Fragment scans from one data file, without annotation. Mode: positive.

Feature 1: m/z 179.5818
69.071:8 70.066:31 84.960:38 86.097:100 87.100:3 89.061:7 120.082:7 129.103:4 131.082:10 153.023:4

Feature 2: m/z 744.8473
90.977:100 106.951:10 158.965:33 174.939:2 226.953:68 227.957:1 242.927:9 294.942:1 362.929:5 430.918:4

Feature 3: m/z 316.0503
69.071:8 70.066:31 72.081:24 84.081:8 84.960:38 86.097:100 87.100:3 120.082:7 129.103:4 153.023:4

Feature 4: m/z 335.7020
69.071:8 70.066:31 72.081:24 84.081:8 86.097:100 87.100:3 116.072:2 120.082:7 129.103:4 153.023:4

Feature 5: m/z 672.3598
69.071:8 70.066:31 84.081:8 84.960:38 86.097:100 89.061:7 120.082:7 131.082:11 137.024:10 194.046:5

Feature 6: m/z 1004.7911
69.071:7 70.066:33 72.081:21 84.082:9 86.097:100 89.060:9 120.082:7 131.082:15 137.024:15 194.046:8

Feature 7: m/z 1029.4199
69.071:7 70.066:33 72.081:21 84.082:9 84.960:43 86.097:100 89.060:9 131.082:15 137.024:15 194.046:8

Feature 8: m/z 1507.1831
70.066:33 72.081:21 84.960:43 86.097:100 131.082:15 137.024:15 764.852:26 765.354:16 779.312:22 779.815:15

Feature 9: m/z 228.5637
69.071:7 70.066:33 84.082:9 86.097:100 89.060:9 120.082:7 129.103:4 131.082:15 137.024:15 194.046:8

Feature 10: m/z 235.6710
69.071:8 70.066:31 86.097:100 87.100:3 89.061:8 131.082:14 137.024:14 166.051:3 194.046:6 218.115:4

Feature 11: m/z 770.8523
90.977:100 106.951:10 122.926:1 158.965:33 174.939:2 226.953:68 242.927:9 294.942:1 362.929:5 430.918:4

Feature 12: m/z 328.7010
69.071:7 70.066:33 72.081:21 84.082:9 86.097:100 89.060:9 120.082:7 131.082:15 137.024:15 194.046:8

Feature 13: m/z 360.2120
69.071:7 70.066:33 86.097:100 120.082:7 129.103:4 131.082:15 137.024:15 194.046:8 218.114:4 243.090:5

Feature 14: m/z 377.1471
69.034:7 86.097:100 87.100:3 89.060:9 131.082:15 137.024:15 166.051:3 194.046:8 218.114:4 243.090:5

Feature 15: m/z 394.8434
69.071:7 86.097:100 87.100:3 89.060:9 131.082:15 137.024:15 166.051:3 194.046:8 218.114:4 243.090:5

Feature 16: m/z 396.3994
69.071:8 70.066:31 84.081:8 86.097:100 89.061:8 120.082:6 131.082:14 137.024:14 194.046:6 243.090:4

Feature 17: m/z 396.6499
69.071:7 70.066:33 84.082:9 86.097:100 89.060:9 120.082:7 131.082:15 137.024:15 194.046:8 243.090:5

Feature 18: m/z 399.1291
69.071:8 70.066:31 72.081:23 84.081:8 86.097:100 89.061:8 120.082:6 131.082:14 137.024:14 194.046:6

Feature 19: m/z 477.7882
57.070:4 69.071:8 70.066:31 84.081:8 86.097:100 89.061:8 120.082:6 131.082:14 137.024:14 194.046:6

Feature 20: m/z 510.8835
69.071:7 86.097:100 87.100:3 89.060:9 131.082:15 137.024:15 166.051:3 194.046:8 218.114:4 243.090:5

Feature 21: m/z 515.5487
69.071:7 86.097:100 87.100:3 131.082:15 137.024:15 166.051:3 194.046:8 218.114:4 243.090:5 332.159:2

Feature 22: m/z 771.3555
90.977:100 106.951:10 158.965:33 174.939:2 226.953:68 227.957:1 242.927:9 294.942:1 362.929:5 430.918:4

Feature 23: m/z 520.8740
69.071:7 86.097:100 87.100:3 131.082:15 136.077:2 137.024:15 166.051:3 194.046:8 218.114:4 243.090:5

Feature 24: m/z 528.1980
84.082:9 84.960:43 86.097:100 89.060:9 131.082:15 137.024:15 166.051:3 194.046:8 218.114:4 243.090:5

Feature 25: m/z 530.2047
70.066:33 84.082:9 84.960:43 86.097:100 89.060:9 120.082:7 131.082:15 137.024:15 194.046:8 243.090:5

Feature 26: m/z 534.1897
69.071:8 70.066:31 84.081:8 84.960:39 86.097:100 89.061:8 120.082:6 131.082:14 137.024:14 194.046:6

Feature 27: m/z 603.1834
69.071:8 70.066:31 72.081:23 84.081:8 86.097:100 89.061:8 120.082:6 131.082:14 137.024:14 194.046:6

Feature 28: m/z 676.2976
69.071:7 70.066:33 72.081:21 84.082:9 84.960:43 86.097:100 89.060:9 131.082:15 137.024:15 194.046:8

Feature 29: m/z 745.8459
69.071:7 70.066:33 84.082:9 86.097:100 120.082:7 129.103:4 131.082:15 137.024:15 194.046:8 243.090:5

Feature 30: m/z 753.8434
69.071:7 86.097:100 87.100:3 131.082:15 137.024:15 166.051:3 194.046:8 218.114:4 243.090:5 332.159:2
